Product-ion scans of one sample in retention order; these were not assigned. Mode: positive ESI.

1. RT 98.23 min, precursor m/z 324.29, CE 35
'133.06' '24'
'149.17' '33'
'158.03' '35'
'160.97' '26'
'172.09' '28'
'179.07' '30'
'212.17' '33'
'228.28' '38'
'240.32' '70'
'245.12' '200'
'263.27' '170'
'268.11' '999'
'306.25' '477'
'307.24' '464'

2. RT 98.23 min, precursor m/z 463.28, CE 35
'194.93' '251'
'211.10' '244'
'212.91' '205'
'219.96' '246'
'221.32' '207'
'255.04' '221'
'311.56' '317'
'329.75' '195'
'403.29' '209'
'405.19' '325'
'417.33' '232'
'431.27' '434'
'445.00' '999'
'445.70' '915'

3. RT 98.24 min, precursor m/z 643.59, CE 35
'237.09' '184'
'242.20' '203'
'289.13' '161'
'335.37' '885'
'336.48' '155'
'382.86' '157'
'401.05' '263'
'453.07' '170'
'558.48' '180'
'564.31' '210'
'569.41' '213'
'585.10' '303'
'597.63' '168'
'625.29' '999'

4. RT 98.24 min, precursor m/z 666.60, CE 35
'276.85' '167'
'299.14' '121'
'340.99' '111'
'428.94' '104'
'461.39' '144'
'469.32' '191'
'487.58' '102'
'607.31' '189'
'611.36' '208'
'631.27' '211'
'632.27' '187'
'643.07' '96'
'649.43' '999'
'650.42' '155'

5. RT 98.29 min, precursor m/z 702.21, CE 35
'370.89' '87'
'371.89' '94'
'429.06' '189'
'430.10' '351'
'444.91' '93'
'446.09' '110'
'504.38' '70'
'505.47' '71'
'645.53' '77'
'656.96' '131'
'667.31' '434'
'684.02' '74'
'685.19' '999'
'686.42' '196'

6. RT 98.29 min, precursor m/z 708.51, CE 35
'607.35' '143'
'663.29' '999'
'663.94' '13'

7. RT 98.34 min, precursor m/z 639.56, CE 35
'249.37' '61'
'361.28' '53'
'369.13' '51'
'371.17' '283'
'387.31' '170'
'389.17' '629'
'406.59' '347'
'407.25' '94'
'548.91' '59'
'562.98' '54'
'597.59' '62'
'610.79' '76'
'611.44' '159'
'621.39' '999'

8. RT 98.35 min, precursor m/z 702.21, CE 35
'309.12' '119'
'314.80' '127'
'355.09' '115'
'356.04' '161'
'371.08' '143'
'372.04' '140'
'430.07' '199'
'444.88' '154'
'445.79' '113'
'503.26' '120'
'629.55' '124'
'667.68' '229'
'684.29' '246'
'685.36' '999'

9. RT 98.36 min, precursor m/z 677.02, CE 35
'335.11' '541'
'351.08' '360'
'554.97' '375'
'559.50' '355'
'589.13' '426'
'595.37' '382'
'617.66' '774'
'618.54' '398'
'627.38' '503'
'630.20' '410'
'631.58' '869'
'635.31' '560'
'658.54' '999'
'659.27' '870'

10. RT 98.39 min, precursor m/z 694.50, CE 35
'607.26' '95'
'662.77' '86'
'663.43' '999'
'675.90' '12'

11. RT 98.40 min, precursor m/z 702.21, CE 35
'296.78' '148'
'315.03' '146'
'341.04' '134'
'372.04' '113'
'429.05' '230'
'430.04' '358'
'446.03' '147'
'649.32' '105'
'653.51' '114'
'666.70' '205'
'667.84' '248'
'684.26' '100'
'685.21' '999'
'686.30' '214'

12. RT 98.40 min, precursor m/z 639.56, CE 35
'188.98' '113'
'204.92' '150'
'369.44' '89'
'371.32' '420'
'373.41' '117'
'387.29' '222'
'389.16' '999'
'406.40' '209'
'407.04' '474'
'437.41' '85'
'519.16' '95'
'611.52' '607'
'621.46' '995'
'622.41' '138'

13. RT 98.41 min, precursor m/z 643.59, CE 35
'335.43' '345'
'457.29' '294'
'459.24' '682'
'481.46' '388'
'557.69' '250'
'581.21' '280'
'591.15' '388'
'595.30' '220'
'598.39' '267'
'599.62' '224'
'608.44' '406'
'609.18' '306'
'626.48' '999'
'627.21' '611'

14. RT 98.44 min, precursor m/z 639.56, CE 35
'205.01' '85'
'369.33' '161'
'371.31' '129'
'387.23' '145'
'389.27' '850'
'406.69' '631'
'579.06' '108'
'593.49' '85'
'596.95' '105'
'605.63' '90'
'607.37' '132'
'611.62' '320'
'621.38' '999'
'622.21' '125'

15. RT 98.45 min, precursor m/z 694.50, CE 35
'607.26' '66'
'663.28' '999'

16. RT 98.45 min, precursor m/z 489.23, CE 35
'209.00' '273'
'228.98' '278'
'247.31' '197'
'265.17' '171'
'285.15' '124'
'293.17' '999'
'357.01' '219'
'369.08' '471'
'383.12' '875'
'401.29' '147'
'403.53' '147'
'470.63' '294'
'471.40' '606'
'472.57' '266'

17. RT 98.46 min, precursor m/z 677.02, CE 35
'359.07' '356'
'385.67' '267'
'394.42' '267'
'415.07' '195'
'425.32' '199'
'577.56' '182'
'591.02' '222'
'592.71' '292'
'631.07' '324'
'640.79' '436'
'641.55' '315'
'658.53' '999'
'659.61' '426'
'667.17' '205'

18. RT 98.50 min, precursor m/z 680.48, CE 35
'265.09' '128'
'275.17' '125'
'303.30' '121'
'321.34' '206'
'434.35' '156'
'438.61' '112'
'462.09' '163'
'493.37' '128'
'571.78' '296'
'581.99' '104'
'617.41' '210'
'624.34' '203'
'661.89' '999'
'662.80' '886'

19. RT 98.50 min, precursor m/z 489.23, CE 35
'172.91' '116'
'207.14' '145'
'209.26' '94'
'223.00' '95'
'229.12' '203'
'232.71' '107'
'247.10' '208'
'265.11' '161'
'293.18' '313'
'357.40' '95'
'369.09' '479'
'383.18' '999'
'401.21' '126'
'471.11' '501'

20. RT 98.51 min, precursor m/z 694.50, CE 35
'607.31' '63'
'663.35' '999'
'676.53' '12'

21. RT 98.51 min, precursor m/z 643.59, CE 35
'249.23' '187'
'392.34' '304'
'409.09' '171'
'419.29' '159'
'459.24' '317'
'493.23' '129'
'563.56' '139'
'581.25' '333'
'584.89' '230'
'586.87' '138'
'588.82' '262'
'609.16' '131'
'626.48' '999'
'627.42' '258'

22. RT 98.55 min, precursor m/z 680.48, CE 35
'411.62' '275'
'434.11' '294'
'486.45' '233'
'499.52' '236'
'532.21' '298'
'585.08' '507'
'599.65' '360'
'626.96' '233'
'645.09' '563'
'649.40' '314'
'661.53' '341'
'662.59' '999'
'663.46' '996'
'680.77' '242'

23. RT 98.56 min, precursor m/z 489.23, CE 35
'157.05' '187'
'173.06' '139'
'185.08' '104'
'207.04' '104'
'209.09' '157'
'229.02' '440'
'247.08' '301'
'263.10' '141'
'265.07' '226'
'293.13' '670'
'329.35' '105'
'369.22' '597'
'383.10' '999'
'471.38' '482'

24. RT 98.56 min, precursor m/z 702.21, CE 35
'223.11' '137'
'280.97' '169'
'325.12' '139'
'341.19' '228'
'355.02' '197'
'370.93' '295'
'429.04' '999'
'433.22' '169'
'445.00' '505'
'657.39' '140'
'666.68' '487'
'683.16' '401'
'684.50' '319'
'685.40' '741'

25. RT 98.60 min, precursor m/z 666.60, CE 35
'311.58' '160'
'356.16' '97'
'494.38' '108'
'552.89' '396'
'553.88' '239'
'554.51' '248'
'606.35' '115'
'609.03' '441'
'610.30' '999'
'617.42' '279'
'620.20' '97'
'631.40' '149'
'648.30' '532'
'649.43' '288'

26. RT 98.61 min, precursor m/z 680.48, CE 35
'408.86' '250'
'427.88' '163'
'459.24' '164'
'485.18' '183'
'494.23' '215'
'501.55' '230'
'561.48' '181'
'635.01' '310'
'644.58' '192'
'649.02' '342'
'661.65' '999'
'662.47' '792'
'663.30' '819'
'680.46' '166'

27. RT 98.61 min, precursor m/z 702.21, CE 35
'222.90' '180'
'354.94' '292'
'370.94' '430'
'429.05' '999'
'444.99' '866'
'519.05' '261'
'522.19' '177'
'627.52' '199'
'655.97' '196'
'657.63' '180'
'666.63' '723'
'683.74' '385'
'684.75' '634'
'685.48' '730'

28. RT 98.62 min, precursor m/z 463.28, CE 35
'191.13' '65'
'194.97' '75'
'231.07' '200'
'255.21' '74'
'257.23' '78'
'268.36' '135'
'283.27' '118'
'300.98' '100'
'337.47' '99'
'375.20' '279'
'387.34' '94'
'389.41' '151'
'405.22' '242'
'445.30' '999'

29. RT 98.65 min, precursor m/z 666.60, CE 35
'311.41' '154'
'353.21' '136'
'511.25' '93'
'553.23' '183'
'554.21' '263'
'586.50' '103'
'608.89' '165'
'610.15' '999'
'617.42' '99'
'620.43' '104'
'621.05' '100'
'630.50' '134'
'648.06' '365'
'648.85' '238'

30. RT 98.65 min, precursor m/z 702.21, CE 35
'267.11' '450'
'281.17' '284'
'340.96' '215'
'355.19' '470'
'358.86' '284'
'370.87' '409'
'428.75' '364'
'429.37' '322'
'444.49' '433'
'666.22' '744'
'666.95' '310'
'683.49' '544'
'684.40' '281'
'685.37' '999'

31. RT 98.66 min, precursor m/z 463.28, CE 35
'255.27' '131'
'283.27' '171'
'287.21' '185'
'321.28' '145'
'333.20' '194'
'337.19' '112'
'363.37' '170'
'371.38' '136'
'374.68' '120'
'405.28' '513'
'417.15' '270'
'427.56' '111'
'435.49' '153'
'445.32' '999'

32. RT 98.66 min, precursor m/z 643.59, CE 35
'328.25' '208'
'335.52' '699'
'336.56' '279'
'337.30' '161'
'547.13' '235'
'569.42' '369'
'583.10' '228'
'590.09' '288'
'594.25' '239'
'606.06' '159'
'607.49' '475'
'620.13' '246'
'624.99' '201'
'625.62' '999'

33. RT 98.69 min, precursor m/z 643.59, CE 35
'210.17' '199'
'250.92' '181'
'300.21' '121'
'308.36' '128'
'335.58' '999'
'355.24' '147'
'445.19' '110'
'487.16' '117'
'555.44' '357'
'598.27' '119'
'607.37' '133'
'624.93' '533'
'625.74' '853'
'626.49' '118'

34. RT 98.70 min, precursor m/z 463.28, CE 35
'183.17' '92'
'195.03' '135'
'209.14' '174'
'213.11' '174'
'291.55' '225'
'307.49' '135'
'363.51' '260'
'364.92' '101'
'371.13' '163'
'375.32' '186'
'389.36' '107'
'405.35' '294'
'419.29' '118'
'445.32' '999'

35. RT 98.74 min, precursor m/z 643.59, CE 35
'192.60' '144'
'335.47' '999'
'336.64' '149'
'337.42' '195'
'356.11' '161'
'362.85' '217'
'391.56' '225'
'495.63' '220'
'516.41' '250'
'542.23' '143'
'569.39' '427'
'607.29' '397'
'609.12' '207'
'625.50' '577'

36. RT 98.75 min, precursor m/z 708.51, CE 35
'606.69' '12'
'607.39' '114'
'663.28' '999'

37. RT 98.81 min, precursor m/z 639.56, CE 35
'186.88' '47'
'218.99' '57'
'283.46' '54'
'369.34' '131'
'371.46' '225'
'387.29' '84'
'388.61' '98'
'389.35' '488'
'406.92' '362'
'551.09' '70'
'563.26' '62'
'603.69' '135'
'611.29' '230'
'621.48' '999'

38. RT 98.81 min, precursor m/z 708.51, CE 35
'607.30' '130'
'663.33' '999'
'689.50' '10'
'690.56' '11'

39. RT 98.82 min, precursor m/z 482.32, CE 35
'226.14' '35'
'271.27' '35'
'283.13' '111'
'336.43' '39'
'341.42' '753'
'348.36' '35'
'393.82' '44'
'410.44' '37'
'421.26' '142'
'433.08' '62'
'437.14' '38'
'464.18' '999'
'465.35' '375'
'474.93' '41'

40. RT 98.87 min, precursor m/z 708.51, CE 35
'607.21' '169'
'663.29' '999'
'690.28' '14'

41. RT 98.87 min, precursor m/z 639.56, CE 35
'205.03' '128'
'249.27' '72'
'369.37' '211'
'371.24' '419'
'387.24' '87'
'389.20' '738'
'407.03' '321'
'551.43' '60'
'563.21' '127'
'597.31' '92'
'598.18' '94'
'611.44' '215'
'621.40' '999'
'622.19' '79'

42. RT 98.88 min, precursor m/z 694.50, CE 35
'607.29' '57'
'663.29' '999'
'675.92' '15'

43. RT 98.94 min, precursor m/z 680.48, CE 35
'273.39' '268'
'544.65' '295'
'602.07' '216'
'606.02' '248'
'617.47' '294'
'620.38' '322'
'622.30' '387'
'634.43' '223'
'645.03' '246'
'645.79' '545'
'661.60' '829'
'662.51' '717'
'663.56' '999'
'664.54' '327'

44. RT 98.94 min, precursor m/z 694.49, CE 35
'607.31' '55'
'663.31' '999'

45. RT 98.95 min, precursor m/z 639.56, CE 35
'283.53' '75'
'369.30' '154'
'371.14' '288'
'387.25' '215'
'389.13' '723'
'406.43' '76'
'407.03' '474'
'565.09' '77'
'579.13' '109'
'581.60' '134'
'603.36' '161'
'611.63' '332'
'621.51' '999'
'622.36' '132'

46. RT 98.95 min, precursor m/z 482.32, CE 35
'271.36' '56'
'283.27' '54'
'341.26' '612'
'351.18' '43'
'403.39' '75'
'419.18' '66'
'420.86' '82'
'423.08' '55'
'433.22' '167'
'436.91' '62'
'455.40' '57'
'459.51' '66'
'464.20' '999'
'465.31' '321'

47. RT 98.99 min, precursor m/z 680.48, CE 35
'193.14' '311'
'254.88' '251'
'310.47' '348'
'437.32' '286'
'561.55' '296'
'565.57' '279'
'599.01' '264'
'601.50' '259'
'613.64' '249'
'634.35' '619'
'644.03' '643'
'661.88' '616'
'662.73' '999'
'663.46' '913'

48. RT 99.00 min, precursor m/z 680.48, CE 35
'353.31' '346'
'375.25' '439'
'431.33' '241'
'464.47' '243'
'468.77' '280'
'470.38' '285'
'533.15' '250'
'590.79' '369'
'605.06' '258'
'625.42' '264'
'637.31' '258'
'649.45' '250'
'663.43' '999'
'664.35' '455'

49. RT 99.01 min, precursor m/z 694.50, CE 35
'607.33' '62'
'663.26' '999'

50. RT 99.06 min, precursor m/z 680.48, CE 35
'304.41' '198'
'310.96' '213'
'519.26' '289'
'587.48' '299'
'589.42' '322'
'612.37' '222'
'617.50' '304'
'630.89' '306'
'631.68' '281'
'644.70' '472'
'649.50' '306'
'661.34' '330'
'662.36' '995'
'663.49' '999'

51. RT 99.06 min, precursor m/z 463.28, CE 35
'194.91' '295'
'197.07' '169'
'244.24' '109'
'283.35' '115'
'312.98' '90'
'347.19' '114'
'375.35' '142'
'403.33' '240'
'405.22' '227'
'419.05' '97'
'421.67' '91'
'427.13' '244'
'439.65' '122'
'445.14' '999'

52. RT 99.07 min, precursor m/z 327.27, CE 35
'96.89' '14'
'117.17' '16'
'129.02' '13'
'140.91' '16'
'214.15' '21'
'228.16' '27'
'249.05' '28'
'250.17' '86'
'282.21' '999'
'292.21' '24'
'297.04' '13'
'300.17' '26'
'310.16' '747'
'311.11' '19'

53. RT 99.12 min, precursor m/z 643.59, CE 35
'335.41' '757'
'336.38' '163'
'371.24' '279'
'427.35' '222'
'446.03' '205'
'452.28' '176'
'511.30' '230'
'555.40' '153'
'583.66' '345'
'585.20' '361'
'597.29' '291'
'607.76' '232'
'609.45' '564'
'625.51' '999'

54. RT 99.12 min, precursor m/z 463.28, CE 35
'146.98' '196'
'195.10' '302'
'287.20' '177'
'294.22' '159'
'361.05' '201'
'363.39' '296'
'375.14' '259'
'403.24' '511'
'405.34' '364'
'417.27' '575'
'419.44' '187'
'422.38' '219'
'434.22' '158'
'445.26' '999'

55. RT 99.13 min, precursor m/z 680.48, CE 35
'340.27' '198'
'435.43' '218'
'493.31' '183'
'595.59' '262'
'602.28' '270'
'605.29' '196'
'620.70' '198'
'632.62' '196'
'635.51' '230'
'640.07' '217'
'649.06' '188'
'662.53' '298'
'663.59' '999'
'664.44' '280'

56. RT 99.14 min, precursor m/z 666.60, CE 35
'311.54' '79'
'337.51' '87'
'455.62' '94'
'497.51' '85'
'553.51' '169'
'554.54' '233'
'571.59' '126'
'578.77' '109'
'609.66' '342'
'610.41' '999'
'619.99' '76'
'643.08' '83'
'648.27' '261'
'649.12' '159'

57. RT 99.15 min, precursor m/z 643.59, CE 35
'335.36' '270'
'397.06' '169'
'523.64' '111'
'537.31' '104'
'540.21' '205'
'580.28' '118'
'586.46' '237'
'587.30' '101'
'596.15' '135'
'602.28' '116'
'609.40' '340'
'625.26' '999'
'626.42' '245'
'643.47' '104'

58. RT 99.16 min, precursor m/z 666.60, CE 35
'387.35' '138'
'393.39' '137'
'504.81' '121'
'551.40' '241'
'567.55' '160'
'604.25' '131'
'607.29' '219'
'610.59' '146'
'621.30' '121'
'623.42' '120'
'631.78' '231'
'634.86' '187'
'649.18' '999'
'649.83' '130'

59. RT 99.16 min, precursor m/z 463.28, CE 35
'155.04' '145'
'209.11' '377'
'213.15' '162'
'235.21' '200'
'314.86' '184'
'337.34' '304'
'375.45' '428'
'401.41' '257'
'403.28' '257'
'405.39' '223'
'417.55' '290'
'428.90' '146'
'445.35' '999'
'463.29' '188'

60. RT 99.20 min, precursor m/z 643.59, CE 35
'280.85' '185'
'304.36' '198'
'335.37' '999'
'336.37' '519'
'337.13' '203'
'408.86' '196'
'541.08' '238'
'586.58' '253'
'597.16' '210'
'599.47' '203'
'609.52' '588'
'613.13' '234'
'625.61' '941'
'626.39' '235'

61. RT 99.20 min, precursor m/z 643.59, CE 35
'227.00' '50'
'335.56' '58'
'371.78' '61'
'459.26' '48'
'523.14' '178'
'539.22' '58'
'557.23' '56'
'598.34' '54'
'608.95' '104'
'609.84' '48'
'610.66' '45'
'622.61' '54'
'626.28' '105'
'627.17' '999'

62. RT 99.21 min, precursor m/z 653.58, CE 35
'200.95' '152'
'214.91' '132'
'265.11' '151'
'271.08' '150'
'333.17' '131'
'355.03' '107'
'369.46' '147'
'383.37' '627'
'389.30' '187'
'401.14' '273'
'415.20' '144'
'617.55' '207'
'635.34' '999'
'636.62' '380'

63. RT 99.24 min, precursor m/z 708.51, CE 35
'607.40' '142'
'663.33' '999'
'689.82' '17'

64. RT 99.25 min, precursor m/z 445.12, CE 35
'154.94' '78'
'183.11' '90'
'190.99' '139'
'232.28' '83'
'240.98' '136'
'331.08' '73'
'385.36' '103'
'387.26' '85'
'399.23' '76'
'413.31' '93'
'426.50' '178'
'427.33' '535'
'429.12' '999'
'445.27' '83'

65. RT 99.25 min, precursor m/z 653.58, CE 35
'201.07' '162'
'229.01' '138'
'349.42' '108'
'351.13' '145'
'371.31' '310'
'383.32' '487'
'387.45' '120'
'388.72' '136'
'401.22' '331'
'425.32' '127'
'439.16' '122'
'599.49' '161'
'635.44' '999'
'636.50' '215'

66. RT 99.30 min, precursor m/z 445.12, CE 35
'176.96' '64'
'192.08' '130'
'207.97' '96'
'291.26' '61'
'317.38' '56'
'327.08' '88'
'333.00' '56'
'340.99' '186'
'357.20' '133'
'381.13' '73'
'395.54' '99'
'426.40' '246'
'427.32' '387'
'429.09' '999'

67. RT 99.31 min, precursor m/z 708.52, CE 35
'607.30' '140'
'663.27' '999'

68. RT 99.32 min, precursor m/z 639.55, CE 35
'369.36' '105'
'371.25' '285'
'387.22' '96'
'389.20' '879'
'406.83' '552'
'509.47' '76'
'547.21' '72'
'563.18' '172'
'575.41' '116'
'581.31' '271'
'603.39' '136'
'604.25' '91'
'611.42' '268'
'621.41' '999'

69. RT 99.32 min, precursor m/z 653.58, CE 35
'200.99' '162'
'215.11' '83'
'219.00' '119'
'341.40' '79'
'369.30' '137'
'371.30' '171'
'383.40' '477'
'401.30' '243'
'443.45' '78'
'459.55' '76'
'599.40' '79'
'634.89' '71'
'635.52' '999'
'636.54' '82'

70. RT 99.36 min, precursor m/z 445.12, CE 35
'172.87' '69'
'174.98' '88'
'191.10' '99'
'191.98' '127'
'249.37' '203'
'270.94' '66'
'341.13' '106'
'399.13' '193'
'402.21' '68'
'411.39' '75'
'426.43' '182'
'427.40' '519'
'429.06' '999'
'445.03' '111'

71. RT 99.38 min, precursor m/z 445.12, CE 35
'210.85' '74'
'248.36' '69'
'317.10' '94'
'355.22' '86'
'371.90' '122'
'372.94' '89'
'386.37' '78'
'387.44' '157'
'404.85' '141'
'409.25' '83'
'414.26' '96'
'427.17' '176'
'428.30' '397'
'429.92' '999'

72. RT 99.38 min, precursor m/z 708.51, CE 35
'607.32' '155'
'663.28' '999'

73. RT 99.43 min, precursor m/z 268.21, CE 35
'168.09' '63'
'170.00' '55'
'182.05' '999'
'183.02' '210'
'184.10' '142'
'195.99' '538'
'197.06' '370'
'198.03' '118'
'210.07' '143'
'211.08' '74'
'214.16' '70'
'238.18' '83'
'240.26' '78'
'268.28' '142'

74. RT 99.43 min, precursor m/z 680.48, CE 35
'481.40' '289'
'540.38' '256'
'577.57' '263'
'604.20' '215'
'606.38' '248'
'617.16' '364'
'620.48' '325'
'626.96' '239'
'631.44' '206'
'633.48' '262'
'634.57' '232'
'643.89' '303'
'662.41' '999'
'663.40' '748'

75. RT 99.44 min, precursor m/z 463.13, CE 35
'193.08' '470'
'193.94' '332'
'206.97' '156'
'207.96' '418'
'225.12' '171'
'226.88' '211'
'337.16' '160'
'343.39' '310'
'371.22' '233'
'386.76' '169'
'405.55' '201'
'444.50' '738'
'445.31' '999'
'463.04' '155'

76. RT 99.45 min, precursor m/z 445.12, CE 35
'298.23' '99'
'342.01' '155'
'351.44' '98'
'369.42' '191'
'371.89' '106'
'374.42' '99'
'383.63' '147'
'387.33' '174'
'399.30' '148'
'400.61' '182'
'414.28' '520'
'427.48' '884'
'428.48' '261'
'430.02' '999'

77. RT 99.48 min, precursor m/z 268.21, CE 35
'129.91' '59'
'167.99' '75'
'170.01' '54'
'182.03' '999'
'183.00' '216'
'184.05' '175'
'195.99' '509'
'197.01' '365'
'198.11' '115'
'210.10' '108'
'211.03' '64'
'214.21' '73'
'238.08' '62'
'268.22' '110'

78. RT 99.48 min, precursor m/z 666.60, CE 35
'383.84' '77'
'521.97' '80'
'527.49' '115'
'553.12' '304'
'554.19' '343'
'606.37' '159'
'609.15' '142'
'610.23' '999'
'622.49' '100'
'631.23' '198'
'634.92' '98'
'648.22' '482'
'648.87' '178'
'649.63' '115'

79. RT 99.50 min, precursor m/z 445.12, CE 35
'128.20' '90'
'135.02' '107'
'232.11' '81'
'260.19' '77'
'333.41' '88'
'342.07' '204'
'386.25' '115'
'387.36' '159'
'405.23' '85'
'414.18' '134'
'427.23' '287'
'428.31' '233'
'429.04' '142'
'430.13' '999'

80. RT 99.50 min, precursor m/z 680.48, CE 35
'227.40' '177'
'427.81' '145'
'441.79' '117'
'545.36' '106'
'567.54' '162'
'616.91' '157'
'624.73' '157'
'644.49' '226'
'645.42' '128'
'651.79' '117'
'661.60' '554'
'662.62' '999'
'663.44' '403'
'664.59' '139'

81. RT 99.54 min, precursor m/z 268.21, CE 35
'168.01' '74'
'170.06' '101'
'182.03' '999'
'183.06' '227'
'184.04' '145'
'196.02' '487'
'197.04' '385'
'198.13' '128'
'210.09' '113'
'211.09' '67'
'214.18' '80'
'238.21' '55'
'240.07' '70'
'268.27' '110'

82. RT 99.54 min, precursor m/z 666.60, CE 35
'279.25' '113'
'311.48' '116'
'356.82' '92'
'411.24' '131'
'449.36' '84'
'554.31' '95'
'609.25' '111'
'618.30' '84'
'625.17' '122'
'626.34' '149'
'631.25' '103'
'633.56' '88'
'649.34' '999'
'650.37' '145'

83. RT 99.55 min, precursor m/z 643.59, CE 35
'254.98' '95'
'282.18' '107'
'335.43' '274'
'336.29' '102'
'370.97' '139'
'418.04' '94'
'455.55' '105'
'528.13' '93'
'567.38' '99'
'569.33' '189'
'607.27' '126'
'625.41' '999'
'626.48' '151'
'643.35' '109'

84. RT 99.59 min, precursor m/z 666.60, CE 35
'205.05' '130'
'389.24' '162'
'399.25' '159'
'403.20' '197'
'417.41' '261'
'528.36' '233'
'555.45' '166'
'604.53' '128'
'621.15' '134'
'625.61' '168'
'631.53' '157'
'639.84' '128'
'649.44' '999'
'650.45' '222'

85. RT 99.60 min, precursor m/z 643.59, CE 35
'280.03' '202'
'333.32' '210'
'335.42' '506'
'336.47' '375'
'343.37' '197'
'488.06' '149'
'493.40' '145'
'545.01' '268'
'565.31' '266'
'567.13' '426'
'569.17' '206'
'597.23' '184'
'625.38' '999'
'626.69' '180'

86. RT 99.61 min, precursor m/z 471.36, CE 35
'207.22' '238'
'219.15' '242'
'233.08' '258'
'317.20' '258'
'331.43' '415'
'332.40' '337'
'333.31' '561'
'345.25' '458'
'355.20' '238'
'359.28' '454'
'373.17' '682'
'387.31' '276'
'443.37' '482'
'453.44' '999'

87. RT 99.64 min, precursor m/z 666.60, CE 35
'193.34' '131'
'311.25' '139'
'337.46' '153'
'389.22' '156'
'406.77' '156'
'417.50' '198'
'493.21' '110'
'529.36' '115'
'555.42' '127'
'611.55' '256'
'625.44' '183'
'630.93' '140'
'649.34' '999'
'650.51' '256'

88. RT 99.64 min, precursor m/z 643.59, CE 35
'282.28' '244'
'283.22' '196'
'311.27' '164'
'321.13' '174'
'335.47' '660'
'390.25' '301'
'459.45' '261'
'504.46' '177'
'519.65' '255'
'585.63' '174'
'596.51' '173'
'597.89' '458'
'607.41' '187'
'625.38' '999'

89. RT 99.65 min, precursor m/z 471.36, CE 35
'219.11' '332'
'247.18' '244'
'257.15' '273'
'261.12' '269'
'275.16' '268'
'317.31' '242'
'331.16' '443'
'332.31' '251'
'333.23' '490'
'345.27' '475'
'359.30' '306'
'373.30' '524'
'443.45' '346'
'453.35' '999'

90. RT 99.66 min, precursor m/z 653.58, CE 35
'200.94' '301'
'215.03' '135'
'219.07' '147'
'229.10' '142'
'313.17' '147'
'341.29' '160'
'355.35' '178'
'371.33' '151'
'383.30' '999'
'389.06' '144'
'401.17' '439'
'406.57' '178'
'634.76' '570'
'635.62' '702'

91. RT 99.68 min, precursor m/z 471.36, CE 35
'219.09' '190'
'233.14' '170'
'247.19' '183'
'261.15' '187'
'317.30' '165'
'331.19' '354'
'333.34' '526'
'345.08' '348'
'359.24' '263'
'373.35' '542'
'387.40' '190'
'441.42' '200'
'443.49' '410'
'453.38' '999'

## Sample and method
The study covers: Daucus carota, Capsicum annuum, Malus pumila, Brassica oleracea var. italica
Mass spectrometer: LTQ-FT (Thermo Fisher Scientific)
Sample: organism: Daucus carota; tissue: root; isolate: KDRI2022_SE62_KP003
Dataset: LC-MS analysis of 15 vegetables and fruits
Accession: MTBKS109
